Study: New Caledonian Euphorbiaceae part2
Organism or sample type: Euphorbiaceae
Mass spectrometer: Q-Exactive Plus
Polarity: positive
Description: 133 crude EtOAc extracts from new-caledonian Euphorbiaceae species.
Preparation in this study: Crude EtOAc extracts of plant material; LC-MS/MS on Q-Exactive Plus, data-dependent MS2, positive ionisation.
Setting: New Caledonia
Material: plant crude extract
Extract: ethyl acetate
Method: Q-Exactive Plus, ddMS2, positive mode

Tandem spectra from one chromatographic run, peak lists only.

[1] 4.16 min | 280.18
(280.1776,204) / (262.1670,344) / (261.1637,628) / (252.1463,68) / (251.1424,147) / (250.1344,69) / (247.1436,116) / (246.1402,263) / (238.1671,72) / (238.1306,188) / (237.1633,173) / (237.1267,513) / (236.1523,203) / (236.1185,193) / (235.1480,390) / (235.1125,102) / (232.1228,98) / (231.1167,153) / (224.1151,354) / (223.1117,880) / (222.1357,200) / (222.1013,108) / (221.1320,460) / (221.0968,262) / (220.1217,178) / (219.1162,347) / (218.1090,173) / (212.1151,342) / (211.1118,999) / (209.1323,103) / (209.0962,85) / (207.1163,84) / (206.1088,79) / (196.1202,158) / (195.1169,464) / (193.1012,109)

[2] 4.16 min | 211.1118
(211.1118,999) / (197.0917,25) / (196.0883,228) / (195.0800,17) / (193.1011,37) / (183.1169,40) / (182.0682,8) / (181.0648,87) / (178.0777,13) / (169.1010,9) / (168.0934,37) / (167.0854,15) / (155.0855,17)

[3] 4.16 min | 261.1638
(261.1637,999) / (259.1482,13) / (247.1436,53) / (246.1403,406) / (245.1325,19) / (233.1312,46) / (232.1238,133) / (231.1167,244) / (220.1206,41) / (219.1166,299) / (218.1090,256) / (217.1011,35) / (207.1166,17) / (204.0936,17) / (203.0860,13) / (169.1018,13)

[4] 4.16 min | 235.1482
(235.1481,999) / (221.1297,101) / (221.0958,40) / (220.1246,511) / (219.1168,27) / (207.1166,77) / (206.1078,83) / (205.1012,273) / (194.1075,47) / (193.1012,207) / (192.0930,17) / (181.1012,49) / (179.0856,24) / (55.0550,54)

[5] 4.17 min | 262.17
(262.1671,999) / (259.1483,35) / (247.1437,387) / (246.1403,982) / (245.1315,50) / (244.1243,30) / (234.1354,32) / (233.1301,169) / (232.1227,425) / (231.1168,687) / (220.1205,247) / (219.1160,779) / (218.1090,669) / (217.1012,102) / (207.1167,57) / (206.1087,39) / (205.1003,32) / (204.0930,54) / (203.0853,51) / (169.1013,32)

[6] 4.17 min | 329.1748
(329.1746,517) / (311.1636,215) / (283.1686,119) / (269.1527,144) / (257.1166,144) / (243.1018,374) / (242.1271,193) / (241.1226,111) / (229.1223,260) / (227.1069,348) / (225.0901,208) / (215.1059,276) / (213.0908,123) / (203.0708,141) / (201.0912,638) / (201.0547,366) / (187.0760,179) / (175.0755,228) / (163.0754,185) / (161.0598,999) / (147.0808,260) / (145.0649,282) / (137.0965,175) / (133.0647,110) / (127.1120,331) / (127.0752,178) / (109.1016,983) / (107.0857,119) / (101.0600,223) / (99.0810,428) / (95.0860,244) / (83.0496,171) / (81.0703,109) / (71.0497,215) / (69.0705,184) / (67.0548,150)

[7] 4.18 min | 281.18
(281.1809,116) / (263.1704,185) / (262.1671,857) / (252.1462,152) / (251.1392,65) / (247.1437,341) / (239.1336,81) / (238.1669,178) / (238.1304,468) / (237.1573,133) / (237.1239,236) / (236.1514,469) / (236.1162,126) / (233.1274,87) / (232.1202,186) / (225.1181,177) / (224.1151,903) / (223.1393,80) / (223.1106,225) / (222.1356,495) / (222.1003,274) / (221.1291,189) / (220.1201,361) / (219.1131,260) / (213.1181,148) / (212.1151,999) / (211.1120,313) / (210.1357,99) / (210.1000,72) / (208.1203,86) / (207.1128,103) / (206.1053,79) / (197.1236,74) / (196.1203,484) / (195.1173,159) / (194.1046,109)

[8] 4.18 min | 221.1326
(221.1325,999) / (207.1127,25) / (207.0801,6) / (206.1090,195) / (206.0724,9) / (205.1007,28) / (203.1797,6) / (193.1012,30) / (192.0927,15) / (191.0855,54) / (180.0924,11) / (179.0855,30) / (174.9850,8) / (161.1325,7) / (147.1168,6) / (119.0857,6) / (107.0861,9) / (95.0858,7) / (93.0701,9) / (81.0703,8) / (55.0549,8)

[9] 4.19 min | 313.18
(313.1797,855) / (299.1638,306) / (295.1697,216) / (277.1580,71) / (267.1746,75) / (253.1590,86) / (253.1219,77) / (243.1004,88) / (241.1220,416) / (239.1065,94) / (228.1101,140) / (227.1066,999) / (225.1271,152) / (223.1117,166) / (215.1066,169) / (213.1272,111) / (213.0905,79) / (211.1116,254) / (201.0911,219) / (199.1117,118) / (197.0965,119) / (187.1118,133) / (187.0755,234) / (185.0960,80) / (173.0961,128) / (163.0753,124) / (159.0807,75) / (121.1014,163) / (109.1014,80) / (107.0857,85) / (97.0651,113) / (95.0858,125) / (81.0702,90) / (71.0498,155) / (69.0705,110) / (55.0549,81)

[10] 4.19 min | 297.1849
(297.1849,65) / (279.1744,96) / (261.1632,140) / (237.1269,95) / (235.1485,63) / (227.1059,38) / (225.1263,126) / (223.1115,122) / (219.1174,35) / (213.1276,73) / (212.1148,118) / (211.1118,999) / (209.0959,77) / (199.1115,38) / (195.1170,81) / (185.0958,74) / (95.0859,40)

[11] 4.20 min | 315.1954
(315.1930,494) / (297.1843,399) / (279.1738,401) / (264.1509,305) / (255.1741,580) / (251.1415,247) / (237.1272,364) / (229.1219,458) / (227.1062,360) / (225.1272,369) / (223.1118,329) / (215.1068,631) / (213.1274,492) / (211.1118,700) / (209.0953,243) / (203.1069,327) / (201.0907,649) / (199.1118,555) / (187.1117,412) / (185.0961,553) / (177.0911,265) / (173.0962,352) / (171.1162,253) / (163.0754,999) / (147.1169,306) / (135.0806,276) / (121.1015,289) / (109.1014,591) / (107.0860,252) / (95.0860,375) / (83.0860,660) / (81.0705,559) / (69.0705,351) / (64.0559,606) / (64.0523,250) / (55.0549,645)

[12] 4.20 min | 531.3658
(531.3657,999) / (514.3580,165) / (513.3549,671)

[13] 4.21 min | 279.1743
(279.1738,452) / (262.1668,97) / (261.1636,697) / (251.1428,129) / (250.1344,56) / (246.1399,266) / (238.1300,66) / (237.1633,155) / (237.1274,449) / (236.1544,79) / (236.1191,212) / (235.1479,416) / (235.1123,122) / (233.1315,54) / (232.1242,67) / (231.1166,138) / (224.1154,86) / (223.1115,866) / (222.1358,57) / (222.1016,31) / (221.1319,467) / (221.0970,171) / (220.1229,98) / (219.1165,320) / (218.1089,182) / (212.1147,90) / (211.1117,999) / (209.1318,112) / (209.0959,51) / (207.1166,91) / (206.1090,72) / (196.1198,55) / (195.1167,483) / (193.1013,109)

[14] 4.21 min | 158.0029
(153.9557,36) / (146.9613,56) / (135.9454,115) / (128.9508,253) / (125.0026,833) / (117.9596,113) / (115.9643,175) / (114.9717,33) / (107.9507,38) / (106.9922,999) / (102.0917,49) / (97.0080,248) / (90.9480,43) / (88.9689,33) / (78.9975,195) / (76.9336,34) / (74.9381,57) / (72.9377,35) / (55.9351,205)

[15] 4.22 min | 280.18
(280.1776,175) / (262.1667,344) / (261.1636,629) / (251.1427,125) / (247.1433,116) / (246.1402,234) / (238.1661,63) / (238.1308,168) / (237.1631,164) / (237.1266,500) / (236.1520,205) / (236.1185,177) / (235.1479,412) / (235.1126,93) / (233.1306,56) / (232.1230,110) / (231.1164,148) / (224.1150,310) / (223.1115,878) / (222.1355,177) / (222.1008,95) / (221.1320,442) / (221.0969,234) / (220.1219,170) / (219.1160,335) / (218.1088,205) / (212.1150,316) / (211.1116,999) / (209.1320,99) / (209.0961,75) / (207.1157,90) / (206.1086,85) / (205.1008,65) / (196.1201,149) / (195.1168,471) / (193.1009,93)

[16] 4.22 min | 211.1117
(211.1116,999) / (197.0916,23) / (196.0881,217) / (195.0800,16) / (193.1011,36) / (183.1167,40) / (182.0690,7) / (181.0646,78) / (178.0772,11) / (169.1015,14) / (168.0931,34) / (167.0855,13) / (155.0853,15) / (137.0597,9)

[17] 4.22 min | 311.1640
(311.1638,158) / (293.1533,134) / (283.1704,39) / (278.1299,90) / (267.1733,45) / (266.1621,144) / (265.1584,999) / (251.1419,64) / (251.1066,45) / (250.1349,262) / (247.1479,84) / (241.0855,118) / (237.1638,44) / (237.1273,49) / (236.1187,83) / (235.1112,67) / (227.1061,95) / (225.1262,70) / (225.0916,47) / (223.1114,99) / (213.0912,66) / (211.1116,301) / (209.0955,55) / (199.1112,86) / (198.1038,243) / (197.0961,109) / (185.0964,46) / (173.0958,39) / (172.0882,45) / (171.0802,86) / (159.0804,81) / (149.0232,76) / (147.0804,116) / (145.0647,56) / (98.0966,57) / (63.9540,63)

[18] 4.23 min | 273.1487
(273.1476,50) / (256.1414,122) / (255.1378,999) / (241.1179,80) / (240.1143,744) / (237.1273,172) / (230.1283,36) / (229.1221,180) / (228.1457,35) / (228.1142,150) / (227.1428,254) / (227.1071,119) / (226.0984,62) / (225.1262,61) / (225.0911,115) / (224.1190,160) / (223.1114,191) / (222.1040,71) / (214.0984,46) / (213.1267,81) / (213.0910,45) / (212.1194,182) / (211.1114,49) / (209.0950,41) / (201.1274,93) / (199.1114,89) / (198.1033,56) / (197.0960,52) / (195.1167,63) / (187.1118,61) / (185.0964,54) / (161.0960,83) / (59.0499,30)

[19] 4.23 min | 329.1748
(329.1747,552) / (311.1645,146) / (293.1541,76) / (266.1631,62) / (265.1585,355) / (258.1207,36) / (257.1172,337) / (251.1431,40) / (250.1353,89) / (239.1068,76) / (229.1221,40) / (229.0854,56) / (228.1099,103) / (227.1067,999) / (227.0701,77) / (225.0896,38) / (224.0834,70) / (213.1276,40) / (213.0913,107) / (212.1175,64) / (212.0838,77) / (211.1118,426) / (202.0952,50) / (201.0911,561) / (200.0832,37) / (199.1115,53) / (198.1037,58) / (197.0958,44) / (187.0751,63) / (185.0965,35) / (171.0805,40) / (159.0806,35) / (111.0807,45) / (83.0862,56) / (81.0704,42) / (64.0242,111)

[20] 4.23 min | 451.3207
(451.3213,450) / (433.3102,587) / (217.1586,318) / (213.1640,399) / (203.1429,326) / (201.1634,650) / (199.1481,565) / (197.1323,399) / (189.1639,305) / (189.1275,341) / (187.1482,612) / (185.1325,512) / (183.1168,357) / (175.1482,515) / (173.1325,974) / (171.1169,583) / (161.1323,640) / (159.1168,913) / (157.1011,553) / (149.1326,316) / (147.1168,930) / (145.1014,706) / (135.1170,621) / (133.1013,999) / (131.0856,319) / (123.1170,390) / (121.1014,941) / (119.0858,816) / (109.1014,838) / (107.0859,928) / (105.0702,452) / (95.0859,862) / (93.0704,474) / (83.0497,354) / (81.0704,489) / (69.0705,524)

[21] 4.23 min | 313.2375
(277.2158,123) / (249.2211,87) / (227.1060,188) / (181.1222,125) / (175.1475,77) / (161.1321,100) / (149.1326,166) / (147.1170,114) / (139.1118,512) / (137.0962,764) / (135.1168,256) / (133.1015,210) / (125.0963,171) / (123.1169,94) / (123.0808,214) / (121.1014,999) / (119.0858,408) / (111.1171,85) / (111.0809,86) / (109.1014,516) / (107.0860,386) / (105.0700,124) / (97.1017,394) / (97.0651,289) / (95.0860,723) / (93.0703,804) / (91.0546,172) / (83.0862,179) / (83.0496,129) / (81.0704,758) / (79.0548,355) / (71.0497,102) / (69.0705,710) / (67.0549,531) / (55.0550,251) / (55.0185,127)

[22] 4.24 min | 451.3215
(434.3157,276) / (433.3115,284) / (217.1592,255) / (203.1436,266) / (201.1643,423) / (199.1484,427) / (197.1327,256) / (189.1277,348) / (187.1483,574) / (185.1329,409) / (183.1171,252) / (175.1485,395) / (173.1328,764) / (171.1170,528) / (161.1326,552) / (159.1171,692) / (157.1013,441) / (149.1328,299) / (147.1171,713) / (145.1015,585) / (143.0858,274) / (135.1171,446) / (133.1015,999) / (131.0859,276) / (123.1172,354) / (121.1015,754) / (119.0859,702) / (109.1016,772) / (107.0860,820) / (105.0704,429) / (95.0861,653) / (93.0704,410) / (83.0861,252) / (83.0498,295) / (81.0705,400) / (69.0706,428)

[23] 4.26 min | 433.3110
(433.3109,999) / (377.2479,150) / (251.1793,144) / (239.1794,144) / (225.1641,173) / (213.1642,237) / (211.1481,184) / (209.1331,144) / (201.1642,360) / (199.1483,479) / (197.1327,176) / (187.1485,398) / (185.1329,291) / (183.1175,164) / (175.1485,231) / (173.1329,643) / (171.1172,308) / (169.1017,155) / (161.1327,216) / (159.1172,343) / (157.1015,293) / (147.1171,239) / (145.1015,301) / (133.1014,304) / (131.0861,155) / (121.1015,309) / (119.0860,471) / (109.1017,299) / (107.0861,286) / (105.0704,173) / (95.0861,385) / (93.0705,157) / (83.0498,165) / (81.0705,177) / (69.0706,187) / (64.0167,145)

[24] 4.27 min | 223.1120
(223.1119,999) / (209.0917,47) / (208.0885,378) / (205.1016,77) / (196.1205,66) / (195.1171,597) / (195.0807,32) / (190.0778,41) / (181.1001,57) / (180.0935,236) / (179.0858,46) / (177.9566,30) / (167.0856,60) / (166.0751,21) / (165.0698,179) / (156.9826,19) / (155.9747,50) / (153.0700,31) / (62.0192,49)

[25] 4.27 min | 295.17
(277.2162,123) / (277.1586,172) / (259.2052,125) / (223.1116,239) / (211.1119,130) / (161.1326,149) / (151.1120,119) / (149.1325,178) / (147.1170,168) / (145.1013,126) / (139.1118,184) / (137.0962,235) / (135.1169,573) / (133.1013,346) / (125.0963,344) / (123.1171,137) / (123.0806,149) / (121.1014,799) / (119.0857,326) / (111.0809,142) / (109.1014,545) / (107.0859,678) / (105.0702,208) / (97.1016,533) / (97.0652,173) / (95.0859,689) / (93.0703,715) / (91.0546,175) / (83.0860,409) / (83.0497,125) / (81.0704,999) / (79.0548,469) / (69.0705,483) / (67.0549,763) / (63.9816,117) / (55.0549,323)

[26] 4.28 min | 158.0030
(153.9560,30) / (146.9613,60) / (135.9455,106) / (128.9509,254) / (125.0027,839) / (117.9598,104) / (115.9644,153) / (107.9507,39) / (106.9923,999) / (102.0918,45) / (97.0080,261) / (90.9481,40) / (88.9690,33) / (78.9976,202) / (76.9336,34) / (74.9382,63) / (72.9377,32) / (55.9351,181)

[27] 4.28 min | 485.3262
(485.3223,282) / (467.3131,313) / (233.1536,462) / (215.1427,404) / (205.1584,258) / (203.1431,301) / (201.1275,257) / (199.1480,266) / (197.1322,258) / (189.1637,292) / (187.1480,826) / (185.1329,344) / (175.1484,380) / (173.1327,569) / (171.1161,348) / (169.0860,319) / (163.1481,335) / (161.1322,498) / (159.1169,652) / (157.1010,277) / (149.1323,312) / (149.0961,302) / (147.1169,555) / (145.1010,570) / (135.1170,409) / (135.0805,436) / (133.1012,842) / (123.0806,255) / (121.1013,664) / (119.0857,721) / (109.1015,691) / (107.0859,676) / (95.0859,999) / (93.0702,375) / (81.0704,486) / (69.0705,267)

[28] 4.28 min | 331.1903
(331.1883,225) / (313.1787,169) / (295.1694,142) / (257.1165,494) / (227.1060,188) / (211.1112,152) / (201.0903,171) / (197.0958,209) / (195.0651,513) / (191.0702,495) / (177.0904,156) / (177.0546,122) / (165.1274,525) / (165.0546,284) / (163.0751,123) / (161.0594,205) / (149.1325,683) / (149.0597,195) / (147.1168,414) / (137.1325,118) / (137.0960,342) / (123.1169,415) / (123.0806,199) / (121.1013,999) / (121.0648,115) / (119.0859,208) / (111.0808,160) / (109.1014,257) / (109.0650,193) / (107.0858,897) / (107.0492,217) / (105.0701,174) / (95.0857,313) / (93.0702,683) / (81.0703,387) / (69.0705,303)

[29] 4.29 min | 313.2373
(295.1690,167) / (277.1596,204) / (241.1228,517) / (239.1055,181) / (227.1068,662) / (225.1277,174) / (223.1114,373) / (211.1112,372) / (201.0910,166) / (199.1116,160) / (197.0960,172) / (161.1321,166) / (149.1325,297) / (147.1167,347) / (139.1119,160) / (137.0960,207) / (135.1165,406) / (133.1012,201) / (123.1171,279) / (121.1014,749) / (119.0855,221) / (111.0808,280) / (109.1014,570) / (107.0859,509) / (105.0701,225) / (97.1015,257) / (95.0860,935) / (93.0703,628) / (91.0546,183) / (83.0860,667) / (81.0704,999) / (79.0547,354) / (71.0498,301) / (69.0706,373) / (67.0549,668) / (55.0549,330)

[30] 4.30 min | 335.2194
(335.2193,999) / (317.1995,21) / (287.7512,20) / (134.9911,17) / (133.1010,18) / (123.1185,17) / (95.0857,24) / (83.0493,16) / (69.0702,22)

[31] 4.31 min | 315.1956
(315.1943,69) / (297.1843,70) / (255.1378,33) / (242.1263,42) / (241.1227,30) / (229.1222,155) / (217.1225,42) / (213.1271,31) / (203.1065,38) / (192.1145,37) / (189.0909,301) / (177.0908,76) / (175.0752,45) / (171.0801,53) / (166.1308,64) / (165.1273,999) / (164.0785,53) / (163.0753,856) / (161.0959,58) / (147.0804,93) / (145.0649,43) / (137.0959,35) / (135.0804,100) / (123.1169,126) / (123.0806,44) / (121.1013,133) / (109.1013,40) / (107.0858,56) / (95.0859,54) / (81.0703,48)

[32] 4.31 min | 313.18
(313.1798,274) / (295.1681,130) / (277.1581,78) / (267.1743,71) / (253.1225,98) / (242.1258,90) / (241.1222,999) / (239.1068,165) / (235.1115,69) / (227.1068,108) / (225.1271,238) / (223.1115,404) / (215.1066,149) / (213.1272,268) / (211.1116,297) / (208.0878,64) / (199.1120,110) / (198.1034,89) / (197.1327,69) / (197.0960,185) / (195.1173,111) / (189.0906,76) / (187.1118,136) / (185.0959,102) / (184.0879,72) / (173.0963,240) / (171.0803,95) / (147.0803,83) / (121.1013,65) / (109.1015,70) / (95.0859,71) / (81.0703,75) / (73.0654,199) / (71.0498,375) / (69.0706,60) / (55.0549,69)

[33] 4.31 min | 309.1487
(309.1482,370) / (291.1379,314) / (276.1154,104) / (273.1273,184) / (264.1463,116) / (263.1428,999) / (261.1269,124) / (258.1043,73) / (251.1072,81) / (249.1260,116) / (248.1193,429) / (247.1120,115) / (245.1326,78) / (240.1099,95) / (239.1065,892) / (238.0981,89) / (237.1274,163) / (235.1480,176) / (235.1117,123) / (234.1037,335) / (233.0960,181) / (230.1087,73) / (225.0917,167) / (223.1116,172) / (221.1311,102) / (221.0959,222) / (220.1245,106) / (219.1170,195) / (211.1115,156) / (207.1166,80) / (205.1005,73) / (197.0956,99) / (193.1012,88) / (183.1165,78) / (81.0703,74) / (69.0340,66)

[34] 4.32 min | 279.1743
(279.1740,470) / (264.1517,74) / (262.1665,97) / (261.1636,755) / (251.1429,175) / (250.1345,62) / (246.1402,258) / (238.1312,56) / (237.1628,176) / (237.1272,538) / (236.1538,74) / (236.1192,193) / (235.1481,423) / (235.1127,119) / (232.1249,58) / (231.1166,143) / (224.1147,99) / (223.1116,999) / (222.1369,60) / (221.1322,436) / (221.0971,240) / (220.1236,99) / (219.1167,348) / (218.1091,193) / (212.1147,95) / (211.1117,962) / (209.1323,95) / (209.0968,79) / (207.1164,81) / (195.1169,473) / (193.1017,92) / (149.0232,203) / (95.0859,84) / (81.0704,74) / (64.0201,68) / (64.0163,78)

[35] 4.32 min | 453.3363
(217.1217,367) / (215.1795,253) / (213.1631,338) / (203.1429,308) / (201.1640,492) / (199.1478,494) / (189.1635,380) / (189.1272,282) / (187.1483,648) / (185.1320,413) / (183.1164,267) / (175.1483,500) / (173.1326,771) / (171.1166,472) / (163.1481,284) / (163.1117,277) / (161.1324,699) / (159.1169,720) / (157.1011,273) / (149.1323,340) / (147.1169,668) / (145.1007,579) / (135.1167,559) / (133.1012,992) / (131.0854,271) / (123.1168,310) / (123.0803,284) / (121.1014,749) / (119.0858,999) / (109.1014,867) / (107.0859,899) / (105.0702,367) / (95.0859,997) / (93.0702,342) / (81.0705,503) / (69.0705,360)

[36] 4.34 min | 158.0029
(153.9557,33) / (146.9614,61) / (135.9455,130) / (128.9509,237) / (125.0028,931) / (117.9598,138) / (115.9644,197) / (107.9507,31) / (106.9923,999) / (102.0918,46) / (97.0081,271) / (90.9481,37) / (88.9690,35) / (78.9976,199) / (76.9336,38) / (74.9381,79) / (72.9378,33) / (55.9352,179)

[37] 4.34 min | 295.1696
(295.1693,73) / (277.1590,58) / (239.1431,127) / (223.1112,46) / (212.1152,106) / (211.1119,999) / (209.0963,118) / (135.1169,43) / (121.1015,52) / (119.0859,32) / (109.1015,50) / (107.0860,52) / (97.1017,33) / (95.0860,62) / (93.0705,47) / (81.0705,69) / (71.0498,42) / (69.0705,44) / (67.0548,49)

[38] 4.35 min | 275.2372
(275.2375,159) / (257.2269,75) / (233.2269,43) / (217.1951,40) / (201.1643,42) / (181.1590,48) / (173.1326,74) / (163.1481,47) / (163.1117,36) / (161.1327,133) / (159.1169,105) / (149.1326,53) / (147.1169,181) / (145.1013,145) / (135.1171,93) / (133.1013,130) / (131.0858,62) / (121.1015,251) / (119.0858,234) / (111.0808,37) / (109.1015,88) / (107.0859,154) / (105.0703,143) / (97.1017,42) / (96.0894,44) / (95.0860,999) / (93.0704,159) / (91.0547,40) / (85.1017,37) / (83.0861,51) / (81.0705,159) / (79.0548,46) / (69.0706,133) / (67.0549,77) / (57.0707,46) / (55.0549,38)

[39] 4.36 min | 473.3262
(273.1848,251) / (215.1437,163) / (203.1432,150) / (201.1644,182) / (201.1280,151) / (189.1641,232) / (189.1270,176) / (187.1487,182) / (185.1330,262) / (183.1169,157) / (177.1636,201) / (175.1483,977) / (173.1325,205) / (171.1170,168) / (163.1481,154) / (161.1326,243) / (159.1166,273) / (149.1325,266) / (147.1171,473) / (145.1014,369) / (137.1326,206) / (135.1170,514) / (133.1014,526) / (127.1120,385) / (123.1171,433) / (121.1015,719) / (119.0859,411) / (109.1016,999) / (107.0861,587) / (105.0703,218) / (95.0860,890) / (93.0704,251) / (85.0652,148) / (83.0863,222) / (81.0705,579) / (69.0705,218)

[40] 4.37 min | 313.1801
(313.1789,671) / (295.1683,190) / (294.1560,120) / (277.1597,195) / (267.1737,132) / (253.1228,116) / (242.1262,178) / (241.1223,999) / (239.1084,196) / (229.1223,117) / (228.1101,111) / (227.1067,572) / (225.1277,269) / (223.1120,580) / (215.1077,235) / (213.1277,364) / (211.1113,437) / (201.0910,158) / (199.1121,201) / (198.1032,110) / (197.0965,270) / (195.1170,173) / (187.1115,209) / (187.0750,119) / (185.0959,142) / (173.0961,260) / (171.0801,130) / (147.0806,125) / (121.1013,179) / (95.0859,179) / (73.0654,192) / (71.0498,473) / (63.9818,325) / (63.9780,172) / (57.0705,114) / (55.0549,131)
